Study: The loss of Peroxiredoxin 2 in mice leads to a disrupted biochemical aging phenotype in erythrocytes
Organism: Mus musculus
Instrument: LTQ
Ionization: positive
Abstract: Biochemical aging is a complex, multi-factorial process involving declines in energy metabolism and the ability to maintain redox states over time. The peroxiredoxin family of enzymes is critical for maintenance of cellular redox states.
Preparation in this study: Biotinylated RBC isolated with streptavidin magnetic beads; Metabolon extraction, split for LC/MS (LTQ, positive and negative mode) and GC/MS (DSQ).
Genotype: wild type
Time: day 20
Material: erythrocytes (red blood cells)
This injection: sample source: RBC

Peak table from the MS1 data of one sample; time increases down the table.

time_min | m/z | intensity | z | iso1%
5.76 | 349.3 | 1.6e4 | - | -
5.76 | 846.4 | 1.4e4 | - | -
5.76 | 228.2 | 1.2e4 | - | -
5.76 | 826.7 | 1.1e4 | - | -
5.76 | 738.4 | 1.1e4 | - | -
5.76 | 845.5 | 1.0e4 | - | -
5.76 | 534.4 | 1.0e4 | - | -
5.76 | 280.1 | 1.9e4 | - | -
5.76 | 133.0 | 1.7e4 | - | -
5.76 | 244.2 | 1.5e4 | - | -
5.76 | 772.4 | 1.3e4 | - | -
5.76 | 828.0 | 1.1e4 | - | -
5.76 | 903.7 | 1.0e4 | - | -
5.76 | 350.3 | 8.1e3 | - | -
5.76 | 219.2 | 7.9e3 | - | -
5.77 | 839.3 | 6.2e4 | - | -
5.77 | 343.3 | 2.5e4 | - | -
5.77 | 364.3 | 2.4e4 | - | -
5.77 | 225.2 | 1.4e4 | - | -
5.77 | 227.1 | 1.4e4 | - | -
5.77 | 295.4 | 1.3e4 | - | -
5.77 | 423.1 | 1.3e4 | - | -
5.77 | 827.5 | 1.2e4 | - | -
5.77 | 276.2 | 9.9e3 | - | -
5.77 | 608.4 | 9.5e3 | - | -
5.77 | 162.1 | 9.2e3 | - | -
5.78 | 360.3 | 6.0e4 | - | -
5.78 | 344.0 | 5.5e4 | 1 | 36
5.78 | 408.4 | 3.3e4 | - | -
5.78 | 386.2 | 3.0e4 | - | -
5.78 | 850.2 | 1.9e4 | - | -
5.78 | 224.1 | 1.8e4 | - | -
5.78 | 798.6 | 1.3e4 | - | -
5.78 | 438.3 | 1.1e4 | - | -
5.78 | 260.1 | 1.1e4 | - | -
5.78 | 887.6 | 1.1e4 | - | -
5.78 | 235.1 | 1.0e4 | - | -
5.78 | 447.5 | 9.9e3 | - | -
5.78 | 488.3 | 9.5e3 | - | -
5.78 | 764.4 | 9.1e3 | - | -
5.78 | 930.0 | 7.4e3 | - | -
5.78 | 669.2 | 7.4e3 | - | -
5.78 | 636.1 | 6.1e3 | - | -
5.78 | 678.5 | 3.6e4 | 1 | 51
5.78 | 807.5 | 1.9e4 | - | -
5.78 | 872.3 | 1.7e4 | - | -
5.78 | 211.2 | 1.7e4 | - | -
5.78 | 542.3 | 1.4e4 | - | -
5.78 | 652.4 | 9.3e3 | - | -
5.78 | 446.3 | 8.5e3 | - | -
5.79 | 439.4 | 3.5e4 | - | -
5.79 | 537.7 | 2.3e4 | - | -
5.79 | 455.1 | 1.7e4 | - | -
5.79 | 315.2 | 1.3e4 | - | -
5.79 | 342.3 | 1.2e4 | - | -
5.79 | 176.1 | 1.1e4 | - | -
5.79 | 465.6 | 1.1e4 | - | -
5.79 | 700.1 | 1.0e4 | - | -
5.79 | 586.4 | 1.0e4 | - | -
5.79 | 351.2 | 8.9e3 | - | -
5.79 | 701.4 | 8.7e3 | - | -
5.80 | 467.3 | 3.8e4 | 1 | 43
5.80 | 869.7 | 2.8e4 | 1 | 77
5.80 | 387.3 | 2.4e4 | - | -
5.80 | 746.4 | 1.6e4 | - | -
5.80 | 432.3 | 1.6e4 | - | -
5.80 | 298.2 | 1.4e4 | - | -
5.80 | 477.4 | 1.4e4 | - | -
5.80 | 259.3 | 1.3e4 | - | -
5.80 | 585.5 | 8.8e3 | - | -
5.80 | 567.7 | 8.6e3 | - | -
5.80 | 648.5 | 6.4e3 | - | -
5.80 | 824.6 | 2.9e4 | 1 | 53
5.80 | 361.4 | 2.8e4 | - | -
5.80 | 742.4 | 2.8e4 | 1 | 61
5.80 | 773.5 | 2.7e4 | 1 | 60
5.80 | 437.5 | 1.4e4 | - | -
5.80 | 493.4 | 1.4e4 | - | -
5.80 | 222.2 | 1.3e4 | - | -
5.80 | 748.8 | 1.2e4 | - | -
5.80 | 271.3 | 1.2e4 | - | -
5.80 | 890.4 | 1.2e4 | - | -
5.80 | 861.6 | 1.2e4 | - | -
5.80 | 415.8 | 1.1e4 | - | -
5.80 | 294.3 | 1.1e4 | - | -
5.80 | 641.7 | 1.0e4 | - | -
5.80 | 877.5 | 9.4e3 | - | -
5.80 | 519.4 | 9.0e3 | - | -
5.80 | 536.2 | 8.7e3 | - | -
5.81 | 412.0 | 5.8e4 | 1 | 41
5.81 | 436.1 | 3.1e4 | - | -
5.81 | 427.3 | 2.3e4 | - | -
5.81 | 301.2 | 1.9e4 | - | -
5.81 | 860.0 | 1.9e4 | - | -
5.81 | 828.7 | 1.6e4 | - | -
5.81 | 177.0 | 1.4e4 | - | -
5.81 | 874.4 | 1.3e4 | - | -
5.81 | 756.3 | 1.3e4 | - | -
5.81 | 263.3 | 9.7e3 | - | -
5.81 | 460.3 | 8.9e3 | - | -
